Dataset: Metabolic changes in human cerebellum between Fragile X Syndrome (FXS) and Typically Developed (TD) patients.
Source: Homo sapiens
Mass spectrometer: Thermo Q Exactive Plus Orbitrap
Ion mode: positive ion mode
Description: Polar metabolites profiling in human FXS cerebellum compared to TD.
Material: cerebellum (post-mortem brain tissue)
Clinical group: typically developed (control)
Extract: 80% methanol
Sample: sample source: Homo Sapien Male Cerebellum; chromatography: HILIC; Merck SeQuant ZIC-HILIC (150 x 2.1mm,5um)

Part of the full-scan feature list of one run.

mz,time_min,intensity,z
254.069,7.48,3.1e5,1
90.092,7.53,4.3e5,-
262.128,7.55,6.2e5,1
118.087,7.55,4.9e5,-
74.097,7.57,6.7e6,-
205.068,7.57,7.7e5,1
75.100,7.67,3.5e5,-
171.149,7.70,3.2e6,-
247.140,7.70,1.0e6,1
104.071,7.70,6.7e5,-
156.991,7.72,1.6e6,-
74.097,7.75,6.8e6,-
191.103,7.75,8.1e5,1
100.112,7.75,6.2e5,-
83.061,7.75,2.9e5,-
72.081,7.77,3.9e5,-
260.172,7.77,2.8e5,1
132.077,7.79,1.1e7,-
120.066,7.79,4.7e6,-
156.077,7.79,1.1e6,-
250.051,7.82,1.4e6,1
310.113,7.82,4.2e5,1
333.169,7.82,3.4e5,-
139.988,7.82,2.8e5,-
176.092,7.82,2.7e5,-
120.066,7.84,7.6e6,1
102.055,7.84,1.2e6,-
90.055,7.84,9.4e5,-
214.012,7.84,5.6e5,-
164.029,7.84,3.2e5,-
156.077,7.87,4.7e6,1
74.061,7.87,1.1e6,-
110.072,7.87,7.5e5,-
74.097,7.89,8.6e6,1
130.159,7.89,9.4e5,-
132.126,7.94,1.3e6,-
132.071,7.96,8.5e6,-
132.092,7.96,2.9e6,-
132.070,7.96,2.9e6,-
253.023,7.96,3.5e5,-
209.033,7.96,3.4e5,-
285.128,7.99,5.8e5,-
264.143,7.99,3.2e5,-
132.077,8.01,1.5e9,1
90.055,8.01,1.8e7,1
133.074,8.01,1.6e7,1
263.146,8.01,1.5e7,1
259.113,8.01,1.6e6,1
154.058,8.01,1.4e6,-
343.164,8.01,1.1e6,-
136.048,8.01,7.5e5,-
114.066,8.03,6.5e6,1
389.179,8.03,1.3e6,-
115.050,8.03,6.0e5,-
104.107,8.03,4.4e5,-
87.079,8.03,3.3e5,-
129.066,8.06,5.4e6,-
132.084,8.06,3.9e6,-
280.092,8.06,9.6e5,-
132.103,8.06,9.3e5,-
170.033,8.06,8.5e5,-
296.066,8.06,6.8e5,-
87.056,8.06,3.3e5,-
258.110,8.08,1.5e7,-
132.081,8.08,6.3e6,-
132.026,8.11,8.7e5,-
129.066,8.13,1.3e7,1
83.061,8.18,1.3e6,-
101.071,8.18,8.2e5,-
230.095,8.18,3.4e5,-
147.076,8.20,9.8e7,1
169.058,8.20,2.9e6,1
185.032,8.20,8.3e5,-
100.112,8.20,6.9e5,-
146.092,8.20,5.6e5,-
130.056,8.20,4.2e5,-
348.070,8.20,3.7e5,-
151.048,8.20,3.5e5,-
171.149,8.23,3.8e6,-
84.045,8.25,1.1e7,1
88.076,8.25,4.9e6,-
156.077,8.25,3.0e6,1
171.076,8.25,2.1e6,1
101.071,8.25,1.3e6,1
244.022,8.25,3.7e5,-
102.055,8.25,3.6e5,-
115.123,8.25,2.7e5,-
130.050,8.27,7.3e7,1
126.022,8.27,1.1e7,1
147.070,8.27,7.8e5,-
148.073,8.27,7.1e5,-
149.081,8.27,6.8e5,-
90.092,8.27,5.5e5,-
167.048,8.27,3.0e5,-
131.053,8.30,3.9e6,-
113.108,8.30,2.8e6,-
146.093,8.30,1.5e6,1
118.086,8.30,5.9e5,-
148.080,8.32,4.7e6,1
147.083,8.32,5.4e5,-
